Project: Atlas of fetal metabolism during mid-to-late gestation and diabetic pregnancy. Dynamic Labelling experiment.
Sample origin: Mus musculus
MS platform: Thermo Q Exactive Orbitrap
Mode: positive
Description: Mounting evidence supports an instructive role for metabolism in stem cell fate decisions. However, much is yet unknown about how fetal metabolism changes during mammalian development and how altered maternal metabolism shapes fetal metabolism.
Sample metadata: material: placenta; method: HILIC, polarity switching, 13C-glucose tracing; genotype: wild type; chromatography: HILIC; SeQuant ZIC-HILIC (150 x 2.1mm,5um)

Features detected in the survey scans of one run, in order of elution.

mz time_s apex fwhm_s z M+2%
193.094 487 1.8e4 20 - -
245.041 487 1.7e4 20 - -
248.159 487 1.6e4 13 - -
181.980 487 1.6e4 20 - -
140.911 487 1.5e4 20 - -
364.964 487 1.5e4 13 - -
277.094 487 1.3e4 59 - -
878.448 487 1.1e4 23 - -
576.190 487 8.6e3 17 - -
212.074 487 5.4e3 17 - -
164.073 490 7.0e4 17 - -
325.111 490 4.9e4 30 - -
172.071 490 4.8e4 17 - -
568.182 490 3.5e4 30 1 -
465.991 490 2.8e4 20 - -
235.091 490 2.3e4 27 - -
276.165 490 2.1e4 13 - -
348.990 490 2.1e4 23 - -
878.848 490 2.0e4 23 - -
231.026 490 1.9e4 19 - -
798.681 490 1.7e4 33 - -
319.160 490 1.3e4 13 - -
85.029 490 1.2e4 27 - -
912.105 490 1.2e4 13 - -
375.094 490 1.1e4 26 - -
115.039 490 9.2e3 20 - -
342.138 490 8.9e3 20 - -
490.008 490 8.9e3 17 - -
212.062 490 7.1e3 84 - -
121.101 490 4.6e3 30 - -
749.104 493 6.2e4 20 1 -
182.057 493 3.0e4 13 - -
798.771 493 2.9e4 33 - -
212.108 493 2.4e4 36 - -
142.020 493 2.3e4 17 - -
771.086 493 2.2e4 20 - -
810.777 493 2.1e4 33 - -
321.000 493 1.9e4 20 - -
810.413 493 1.8e4 36 - -
180.087 493 1.8e4 26 - -
890.123 493 1.7e4 13 - -
546.026 493 1.7e4 17 - -
976.051 493 1.7e4 26 3 -
264.089 493 1.5e4 20 - -
810.321 493 1.3e4 29 - -
217.081 493 1.3e4 20 - -
272.087 493 1.2e4 16 - -
975.938 493 1.1e4 23 3 -
304.160 493 1.1e4 30 - -
290.145 493 1.1e4 16 - -
471.999 493 9.4e3 19 - -
157.097 493 8.8e3 179 - -
139.050 493 8.0e3 301 - -
218.110 493 7.8e3 60 - -
335.134 493 7.6e3 13 - -
215.102 493 6.6e3 56 - -
232.117 493 5.6e3 67 - -
811.049 493 5.1e3 29 - -
569.053 496 8.1e4 19 1 -
327.008 496 6.7e4 26 - -
212.105 496 6.0e4 84 - -
424.063 496 5.8e4 16 - -
130.159 496 5.1e4 20 - -
446.044 496 4.7e4 19 - -
144.982 496 4.5e4 225 - -
205.034 496 4.4e4 23 - -
732.542 496 4.3e4 19 - -
798.861 496 4.0e4 33 - -
223.074 496 3.9e4 16 - -
262.102 496 3.8e4 20 - -
161.992 496 3.7e4 23 - -
220.003 496 3.5e4 16 - -
799.044 496 3.2e4 29 - -
732.374 496 3.1e4 29 - -
810.687 496 2.5e4 16 - -
124.937 496 2.5e4 53 - -
732.290 496 2.5e4 29 3 -
810.595 496 2.4e4 33 - -
878.748 496 2.4e4 36 - -
878.947 496 2.2e4 33 - -
468.026 496 2.2e4 23 - -
221.076 496 1.9e4 20 - -
710.071 496 1.8e4 19 - -
587.064 496 1.7e4 13 - -
732.054 496 1.6e4 16 - -
799.227 496 1.5e4 40 - -
799.317 496 1.5e4 23 - -
143.023 496 1.4e4 23 - -
469.104 496 1.3e4 13 - -
476.091 496 1.2e4 10 - -
879.147 496 1.0e4 13 - -
248.087 496 1.0e4 16 - -
810.868 496 9.1e3 36 - -
732.876 496 8.8e3 29 - -
167.979 496 7.8e3 23 - -
891.752 496 7.3e3 23 - -
259.112 496 6.5e3 16 - -
166.107 496 5.6e3 883 - -
127.050 496 5.6e3 98 - -
308.090 500 7.1e4 36 1 -
